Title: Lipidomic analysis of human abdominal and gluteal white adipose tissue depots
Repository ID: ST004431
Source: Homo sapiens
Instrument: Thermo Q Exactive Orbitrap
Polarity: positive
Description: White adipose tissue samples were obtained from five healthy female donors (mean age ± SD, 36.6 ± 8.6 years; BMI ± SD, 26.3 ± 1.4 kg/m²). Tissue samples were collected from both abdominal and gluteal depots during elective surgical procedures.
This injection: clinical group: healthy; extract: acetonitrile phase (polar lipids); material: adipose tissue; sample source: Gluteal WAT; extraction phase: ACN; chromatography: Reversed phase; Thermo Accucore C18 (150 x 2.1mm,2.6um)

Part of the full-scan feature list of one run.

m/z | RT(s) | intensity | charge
657.5866 | 1928 | 5.0e4 | -
682.8074 | 1931 | 3.0e5 | -
469.3301 | 1931 | 2.6e5 | -
505.8642 | 1931 | 2.5e5 | -
273.1855 | 1931 | 2.2e5 | -
616.8170 | 1931 | 2.2e5 | -
777.8138 | 1931 | 1.5e5 | -
426.2190 | 1931 | 8.4e4 | -
518.8846 | 1931 | 7.9e4 | -
773.2760 | 1931 | 7.9e4 | -
711.8238 | 1931 | 7.2e4 | -
614.8199 | 1933 | 3.4e5 | -
752.7919 | 1933 | 1.9e5 | -
421.8893 | 1933 | 1.1e5 | -
876.7390 | 1933 | 8.2e4 | -
614.9034 | 1933 | 6.9e4 | -
849.7741 | 1933 | 6.9e4 | -
565.8196 | 1933 | 6.6e4 | -
586.8716 | 1933 | 6.6e4 | -
894.8127 | 1933 | 5.8e4 | -
409.3730 | 1933 | 4.8e4 | -
750.7949 | 1936 | 2.4e5 | -
659.5142 | 1936 | 6.8e4 | -
670.5641 | 1936 | 5.6e4 | -
357.2042 | 1936 | 5.6e4 | -
410.8572 | 1939 | 4.9e5 | -
336.1293 | 1939 | 3.2e5 | -
251.0007 | 1939 | 2.6e5 | -
488.9568 | 1939 | 1.6e5 | -
556.9443 | 1939 | 1.2e5 | -
522.3860 | 1939 | 1.1e5 | -
439.8728 | 1939 | 1.1e5 | -
325.2723 | 1939 | 5.4e4 | -
490.8705 | 1941 | 4.5e5 | -
641.8389 | 1941 | 2.1e5 | -
674.4125 | 1941 | 1.5e5 | 1
954.7574 | 1941 | 1.2e5 | -
377.3270 | 1941 | 1.1e5 | -
742.7632 | 1941 | 8.5e4 | -
956.7551 | 1941 | 8.2e4 | -
299.1474 | 1941 | 8.2e4 | -
504.3209 | 1941 | 6.7e4 | -
329.1598 | 1941 | 6.5e4 | -
326.3422 | 1941 | 5.5e4 | -
255.2324 | 1944 | 1.4e5 | -
886.7692 | 1944 | 1.4e5 | -
252.1892 | 1944 | 1.2e5 | -
268.2123 | 1944 | 1.1e5 | -
364.3427 | 1944 | 1.1e5 | -
513.4202 | 1944 | 1.1e5 | -
497.4254 | 1944 | 9.0e4 | -
832.2421 | 1944 | 7.3e4 | -
537.1677 | 1944 | 7.1e4 | -
267.1208 | 1944 | 6.2e4 | -
835.7722 | 1944 | 6.2e4 | -
335.2564 | 1944 | 5.6e4 | -
385.1787 | 1944 | 5.3e4 | -
394.3024 | 1947 | 2.2e5 | -
709.8264 | 1947 | 1.8e5 | -
429.2620 | 1947 | 1.7e5 | -
507.8604 | 1947 | 8.7e4 | -
643.8363 | 1947 | 7.8e4 | -
255.1960 | 1947 | 7.0e4 | -
845.8013 | 1949 | 1.3e5 | -
450.8966 | 1949 | 1.2e5 | -
251.1632 | 1949 | 1.0e5 | -
488.3594 | 1949 | 8.2e4 | -
348.9908 | 1952 | 2.1e5 | -
313.3664 | 1952 | 1.6e5 | -
342.3737 | 1952 | 1.4e5 | -
981.7761 | 1952 | 1.1e5 | -
913.7881 | 1952 | 1.1e5 | -
283.2267 | 1952 | 7.3e4 | -
362.2261 | 1952 | 6.7e4 | -
651.8678 | 1954 | 4.9e5 | -
379.9173 | 1954 | 4.9e5 | -
259.1330 | 1954 | 4.7e5 | -
896.7980 | 1954 | 4.7e5 | 1
299.1108 | 1954 | 4.3e5 | -
719.8551 | 1954 | 4.1e5 | -
964.7861 | 1954 | 3.7e5 | -
626.8458 | 1954 | 3.3e5 | -
332.3318 | 1954 | 3.1e5 | -
1100.7598 | 1954 | 2.4e5 | -
762.8211 | 1954 | 2.3e5 | -
340.3581 | 1954 | 2.3e5 | -
417.3463 | 1954 | 2.2e5 | -
350.9877 | 1954 | 2.2e5 | -
311.9296 | 1954 | 1.9e5 | -
391.1079 | 1954 | 1.9e5 | -
479.2628 | 1954 | 1.6e5 | -
258.1366 | 1954 | 1.3e5 | -
1034.7727 | 1954 | 1.1e5 | -
291.1949 | 1954 | 8.4e4 | -
805.3469 | 1957 | 4.9e5 | -
1144.7844 | 1957 | 4.4e5 | -
365.1061 | 1957 | 4.4e5 | -
474.9410 | 1957 | 4.3e5 | -
771.3536 | 1957 | 4.3e5 | -
596.9004 | 1957 | 4.2e5 | -
867.8201 | 1957 | 4.1e5 | -
833.8254 | 1957 | 4.0e5 | -
787.8422 | 1957 | 3.9e5 | -
839.3415 | 1957 | 3.7e5 | -
365.2779 | 1957 | 3.6e5 | -
873.3346 | 1957 | 3.6e5 | -
799.8314 | 1957 | 3.6e5 | -
664.8875 | 1957 | 3.4e5 | -
941.3233 | 1957 | 3.4e5 | -
855.8299 | 1957 | 3.3e5 | -
343.2958 | 1957 | 3.2e5 | -
542.9290 | 1957 | 3.1e5 | -
765.8383 | 1957 | 3.0e5 | -
678.9037 | 1957 | 3.0e5 | -
610.9157 | 1957 | 2.8e5 | -
731.8439 | 1957 | 2.8e5 | -
1032.7726 | 1957 | 2.7e5 | -
923.8166 | 1957 | 2.4e5 | -
697.8507 | 1957 | 2.4e5 | -
830.8086 | 1957 | 2.4e5 | -
800.8637 | 1957 | 2.3e5 | -
406.9535 | 1957 | 2.3e5 | -
814.8775 | 1957 | 2.1e5 | -
304.1549 | 1957 | 2.0e5 | -
1168.7492 | 1957 | 2.0e5 | -
779.3451 | 1957 | 2.0e5 | -
294.2409 | 1957 | 2.0e5 | -
746.8905 | 1957 | 1.8e5 | -
991.8047 | 1957 | 1.8e5 | -
847.3333 | 1957 | 1.8e5 | -
261.1108 | 1957 | 1.5e5 | -
663.8563 | 1957 | 1.5e5 | -
651.3362 | 1957 | 1.5e5 | -
966.7838 | 1957 | 1.4e5 | -
1127.7778 | 1957 | 1.4e5 | -
317.1155 | 1957 | 1.3e5 | -
271.1886 | 1957 | 1.3e5 | -
457.2766 | 1957 | 1.3e5 | -
600.8857 | 1957 | 1.3e5 | -
936.8411 | 1957 | 1.2e5 | -
315.1785 | 1957 | 1.2e5 | -
331.2100 | 1957 | 1.1e5 | -
303.1582 | 1957 | 9.8e4 | -
623.3051 | 1957 | 9.8e4 | -
692.9184 | 1957 | 8.8e4 | -
289.1782 | 1957 | 8.7e4 | -
679.3678 | 1957 | 7.8e4 | -
528.9129 | 1960 | 4.9e5 | -
786.8269 | 1960 | 4.5e5 | -
718.8390 | 1960 | 4.4e5 | -
737.3599 | 1960 | 4.2e5 | -
351.0999 | 1960 | 4.0e5 | 1
854.8133 | 1960 | 3.9e5 | -
732.8753 | 1960 | 3.3e5 | -
990.7883 | 1960 | 3.0e5 | -
922.8008 | 1960 | 3.0e5 | -
744.8462 | 1960 | 2.9e5 | -
392.9377 | 1960 | 2.8e5 | -
812.8329 | 1960 | 2.7e5 | 2
255.9785 | 1960 | 2.3e5 | -
807.8235 | 1960 | 2.1e5 | -
868.8523 | 1960 | 2.0e5 | -
310.9133 | 1960 | 2.0e5 | -
1058.7752 | 1960 | 1.8e5 | 1
875.8118 | 1960 | 1.7e5 | -
257.1367 | 1960 | 1.7e5 | -
459.9413 | 1960 | 1.5e5 | -
819.8520 | 1960 | 1.3e5 | -
1004.8264 | 1960 | 9.9e4 | -
305.1585 | 1960 | 8.7e4 | -
261.1314 | 1960 | 8.3e4 | -
272.9451 | 1962 | 5.2e5 | -
708.8218 | 1962 | 5.2e5 | -
776.8088 | 1962 | 4.9e5 | -
844.7960 | 1962 | 3.9e5 | -
408.9205 | 1962 | 3.3e5 | -
912.7839 | 1962 | 3.2e5 | -
340.9326 | 1962 | 2.6e5 | -
980.7711 | 1962 | 2.2e5 | -
399.1789 | 1962 | 2.2e5 | -
841.8168 | 1962 | 2.1e5 | -
257.1477 | 1962 | 1.9e5 | -
739.8362 | 1962 | 1.8e5 | -
773.8297 | 1962 | 1.7e5 | -
1048.7577 | 1962 | 1.7e5 | -
909.8027 | 1962 | 1.6e5 | -
680.8700 | 1962 | 1.4e5 | -
520.8334 | 1962 | 1.0e5 | -
476.9082 | 1965 | 2.1e5 | -
544.8953 | 1965 | 2.1e5 | -
748.8572 | 1965 | 1.3e5 | -
816.8457 | 1965 | 1.1e5 | -
314.0982 | 1965 | 8.7e4 | -
952.8229 | 1965 | 6.0e4 | -
612.8829 | 1968 | 1.7e5 | -
292.1720 | 1968 | 9.5e4 | -
252.1603 | 1968 | 8.2e4 | -
782.7672 | 1968 | 6.9e4 | -
724.7964 | 1968 | 5.3e4 | -
314.2781 | 1968 | 4.7e4 | -
